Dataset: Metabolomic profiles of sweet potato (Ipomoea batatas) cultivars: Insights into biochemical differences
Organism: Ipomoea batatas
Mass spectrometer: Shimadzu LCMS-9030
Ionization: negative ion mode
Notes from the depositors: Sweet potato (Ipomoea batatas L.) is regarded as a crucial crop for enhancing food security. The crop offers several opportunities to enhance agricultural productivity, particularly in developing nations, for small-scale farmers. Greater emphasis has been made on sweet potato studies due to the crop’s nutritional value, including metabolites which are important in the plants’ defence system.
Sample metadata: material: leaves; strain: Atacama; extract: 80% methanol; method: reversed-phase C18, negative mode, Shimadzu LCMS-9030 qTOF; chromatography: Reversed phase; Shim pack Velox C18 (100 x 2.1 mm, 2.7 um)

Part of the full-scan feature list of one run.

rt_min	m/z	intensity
6.91	573.104	1.1e3
6.91	590.160	2.2e3
6.91	610.074	2.0e3
6.91	443.104	1.5e3
6.91	446.746	3.1e3
6.91	446.572	2.5e3
6.91	555.836	1.3e3
6.91	443.051	1.2e3
6.92	556.118	1.9e3
6.92	556.808	1.8e3
6.92	556.020	1.7e3
6.92	587.168	1.6e3
6.92	555.798	1.5e3
6.92	556.971	1.5e3
6.92	556.366	1.2e3
6.92	555.972	1.2e3
6.92	894.491	1.1e3
6.92	557.106	1.0e3
6.92	447.610	1.8e3
6.92	528.160	1.7e3
6.92	447.551	1.6e3
6.92	556.690	1.1e3
6.93	624.277	2.3e3
6.93	715.370	1.5e3
6.93	556.944	1.5e3
6.93	556.917	1.4e3
6.93	556.889	1.4e3
6.93	447.721	1.3e3
6.93	571.106	1.3e3
6.93	961.366	1.2e3
6.93	557.859	1.1e3
6.93	447.955	1.0e3
6.93	447.639	1.8e3
6.93	557.938	1.2e3
6.93	566.338	1.8e3
6.93	557.369	1.3e3
6.93	600.159	1.3e3
6.93	727.405	1.1e3
6.94	445.139	2.0e3
6.94	555.781	1.9e3
6.94	556.859	1.9e3
6.94	447.582	1.7e3
6.94	558.030	1.6e3
6.94	555.890	1.6e3
6.94	482.705	1.5e3
6.94	557.002	1.3e3
6.94	695.212	1.1e3
6.94	556.721	1.1e3
6.94	447.757	1.0e3
6.94	448.150	1.0e3
6.94	575.196	1.0e3
6.94	573.295	2.5e3
6.94	533.289	2.2e3
6.94	555.917	1.6e3
6.94	433.346	1.4e3
6.94	556.777	1.2e3
6.94	613.245	1.1e3
6.94	556.047	1.8e3
6.94	556.233	1.7e3
6.94	564.181	1.0e3
6.95	446.837	2.3e3
6.95	447.099	1.9e3
6.95	548.167	1.2e3
6.95	279.167	1.2e3
6.95	447.002	1.6e3
6.95	481.964	1.4e3
6.95	448.014	1.3e3
6.95	574.165	1.1e3
6.96	556.207	1.9e3
6.96	556.095	1.7e3
6.96	278.157	3.3e3
6.96	543.168	2.4e3
6.96	556.188	1.9e3
6.96	963.574	1.2e3
6.96	481.944	1.1e3
6.96	557.899	1.0e3
6.96	910.522	9.8e2
6.96	436.245	1.3e3
6.96	555.657	1.2e3
6.96	445.107	1.1e3
6.96	481.634	1.0e3
6.97	952.562	2.6e3
6.97	515.228	1.7e3
6.97	446.320	1.4e3
6.97	445.069	1.0e3
6.97	555.836	1.4e3
6.97	556.838	1.4e3
6.97	989.532	1.3e3
6.97	449.254	1.0e3
6.98	901.464	3.6e3
6.98	446.868	1.7e3
6.98	447.728	1.1e3
6.98	556.086	1.6e3
6.98	917.509	1.1e3
6.98	556.212	2.4e3
6.98	555.902	1.1e3
6.98	569.212	1.0e3
6.99	867.482	4.0e3
6.99	556.146	2.3e3
6.99	557.035	1.3e3
7.00	875.447	1.2e3
7.00	555.802	1.2e3
7.00	890.487	1.1e3
7.00	950.562	1.0e3
7.00	446.448	1.0e3
7.00	841.466	1.9e3
7.00	556.118	1.3e3
7.00	481.729	1.3e3
7.00	864.392	1.1e3
7.00	475.257	9.9e2
7.00	445.079	9.8e2
7.01	581.213	2.4e3
7.01	556.366	1.1e3
7.01	445.190	2.6e3
7.01	446.071	2.2e3
7.01	505.195	1.6e3
7.01	902.467	1.8e3
7.01	447.551	1.5e3
7.02	533.163	2.3e3
7.02	502.228	1.7e3
7.02	278.165	1.6e3
7.02	555.932	9.9e2
7.02	556.856	2.0e3
7.02	445.550	1.7e3
7.02	557.162	1.6e3
7.02	675.246	1.2e3
7.03	863.388	1.9e3
7.03	585.156	1.0e3
7.03	555.879	1.0e3
7.03	555.102	3.0e3
7.03	916.506	2.7e3
7.03	481.172	1.4e3
7.03	576.181	1.3e3
7.03	475.249	1.2e3
7.03	445.113	1.1e3
7.03	534.165	1.0e3
7.04	964.528	2.4e3
7.04	531.214	1.9e3
7.04	575.191	1.0e3
7.04	889.482	2.1e3
7.04	295.228	1.5e3
7.04	482.777	1.3e3
7.04	691.261	1.1e3
7.04	481.863	9.9e2
7.04	985.506	2.5e3
7.04	327.183	1.7e3
7.04	555.836	1.3e3
7.04	553.197	1.1e3
7.04	555.970	1.1e3
7.05	937.486	1.7e3
7.05	601.216	1.3e3
7.05	556.240	1.2e3
7.05	482.723	1.4e3
7.05	445.608	1.0e3
7.05	556.970	1.0e3
7.06	556.119	1.6e3
7.06	459.252	1.5e3
7.06	649.199	1.2e3
7.06	559.311	2.6e3
7.06	556.209	1.3e3
7.06	482.750	1.1e3
7.07	617.234	1.8e3
7.07	762.530	1.1e3
7.07	278.155	1.1e3
7.07	481.682	1.1e3
7.07	445.899	1.1e3
7.07	555.164	3.7e3
7.07	482.006	1.7e3
7.07	481.191	1.5e3
7.07	636.262	1.2e3
7.07	481.811	1.1e3
7.07	481.756	1.1e3
7.07	616.301	1.5e3
7.07	481.902	1.0e3
7.08	481.170	2.0e3
7.08	481.716	1.5e3
7.08	764.529	1.5e3
7.08	986.511	1.3e3
7.08	701.357	1.3e3
7.08	482.675	1.1e3
7.08	556.147	1.1e3
7.09	531.319	2.2e3
7.09	815.501	2.6e3
7.09	766.526	1.4e3
7.09	556.090	1.1e3
7.09	600.310	1.1e3
7.09	632.320	1.6e3
7.09	445.590	1.3e3
7.09	481.770	1.2e3
7.09	621.178	1.0e3
7.10	475.209	1.8e3
7.10	965.542	3.8e3
7.10	482.888	1.3e3
7.10	483.964	1.1e3
7.10	453.283	2.0e3
7.10	484.808	1.5e3
7.10	541.230	1.1e3
7.11	917.517	1.9e3
7.11	816.504	1.3e3
7.11	539.218	1.3e3
